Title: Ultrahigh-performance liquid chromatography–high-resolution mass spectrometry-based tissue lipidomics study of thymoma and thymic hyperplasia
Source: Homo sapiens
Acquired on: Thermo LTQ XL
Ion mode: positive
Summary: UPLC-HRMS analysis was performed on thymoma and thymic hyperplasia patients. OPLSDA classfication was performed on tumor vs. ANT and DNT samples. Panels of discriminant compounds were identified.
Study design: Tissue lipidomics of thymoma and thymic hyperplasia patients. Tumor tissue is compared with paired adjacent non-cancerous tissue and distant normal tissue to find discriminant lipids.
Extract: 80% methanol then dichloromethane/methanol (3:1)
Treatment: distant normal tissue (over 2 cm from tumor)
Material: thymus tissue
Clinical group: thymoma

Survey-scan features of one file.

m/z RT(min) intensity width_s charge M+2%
760.611 8.89 6.7e4 15 - -
788.634 8.89 3.0e4 21 - -
787.692 8.89 2.3e4 19 1 -
764.558 8.89 1.9e4 8 1 -
810.684 8.89 1.0e4 11 - -
786.295 8.89 1.0e4 8 - -
720.544 8.91 6.5e4 23 - -
786.671 8.91 6.1e4 23 1 22
786.512 8.91 4.7e4 19 1 -
786.715 8.91 2.7e4 30 - -
760.665 8.91 2.2e4 13 - -
786.352 8.91 1.7e4 17 2 -
810.525 8.91 1.4e4 6 - -
966.009 8.91 1.3e4 6 - -
798.090 8.91 1.3e4 19 - -
315.432 8.91 9.9e3 12 - -
541.537 8.91 9.8e3 23 - -
618.247 8.91 9.4e3 5 - -
198.359 8.91 7.0e3 60 - -
384.361 8.91 6.6e3 6 - -
793.105 8.91 6.5e3 18 - -
734.607 8.92 1.1e4 14 - -
787.404 8.92 1.0e4 14 - -
728.604 8.92 8.8e3 13 - -
786.830 8.94 1.2e4 20 - -
786.987 8.94 9.6e3 23 - -
786.172 8.94 7.0e3 5 - -
786.546 8.95 5.9e4 15 - -
658.540 8.95 4.6e4 26 1 -
786.497 8.95 3.6e4 12 1 -
786.698 8.95 3.2e4 32 - -
786.455 8.95 2.5e4 5 1 -
786.791 8.95 1.7e4 23 1 -
273.494 8.95 1.7e4 13 - -
721.546 8.95 1.1e4 16 - -
790.610 8.97 4.2e4 28 - -
200.141 8.97 2.4e4 7 - -
786.386 8.97 1.6e4 22 - -
412.777 8.97 1.5e4 15 - -
786.844 8.97 1.5e4 22 - -
429.336 8.97 1.4e4 12 - -
786.363 8.97 1.3e4 21 2 -
768.602 8.97 1.3e4 5 1 -
787.757 8.97 1.2e4 5 - -
965.997 8.97 1.1e4 5 - -
903.572 8.97 8.7e3 36 - -
241.502 8.97 7.4e3 6 - -
743.542 8.97 7.1e3 13 - -
197.154 8.97 6.1e3 21 - -
192.141 8.97 5.9e3 24 - -
786.657 8.98 6.1e4 15 - -
786.688 8.98 4.3e4 31 - -
787.530 8.98 2.7e4 9 - -
200.143 8.98 2.4e4 13 - -
786.813 8.98 1.9e4 12 1 -
783.644 8.98 1.5e4 13 - -
627.506 8.98 1.3e4 13 1 -
338.330 8.98 8.9e3 18 - -
796.571 8.98 8.7e3 14 - -
198.197 8.98 7.3e3 46 - -
1170.943 9.00 1.3e4 23 - -
787.778 9.00 7.9e3 17 - -
786.676 9.01 7.1e4 9 1 16
760.567 9.01 5.2e4 5 - -
786.514 9.01 4.3e4 7 1 -
760.556 9.01 3.2e4 8 1 -
787.557 9.01 2.9e4 14 - -
810.568 9.01 1.6e4 8 - -
786.252 9.01 1.0e4 28 - -
786.298 9.01 9.0e3 12 2 -
787.831 9.01 7.1e3 5 - -
577.498 9.01 6.7e3 23 - -
791.611 9.01 6.5e3 13 - -
882.605 9.03 2.6e4 15 - -
758.606 9.03 1.7e4 27 1 -
786.283 9.03 1.3e4 12 2 -
854.573 9.03 8.1e3 18 - -
740.522 9.03 7.0e3 16 - -
809.584 9.04 4.6e4 32 - -
768.592 9.04 2.6e4 20 - -
200.145 9.04 2.2e4 7 - -
768.507 9.04 9.2e3 13 - -
871.556 9.04 8.8e3 25 - -
596.524 9.04 6.2e3 25 - -
280.163 9.04 6.0e3 11 - -
820.619 9.06 5.2e4 34 - -
198.279 9.06 3.3e4 3 - -
627.515 9.06 1.6e4 10 - -
1169.938 9.06 1.4e4 11 - -
684.556 9.06 1.1e4 25 - -
800.570 9.06 1.1e4 10 - -
787.475 9.06 1.0e4 9 - -
837.545 9.06 1.0e4 23 - -
815.626 9.06 8.2e3 26 - -
137.045 9.06 7.7e3 14 - -
786.778 9.07 1.7e4 24 - -
786.868 9.07 1.3e4 6 - -
786.337 9.07 1.1e4 7 - -
768.689 9.07 7.6e3 4 - -
784.648 9.07 6.4e3 7 - -
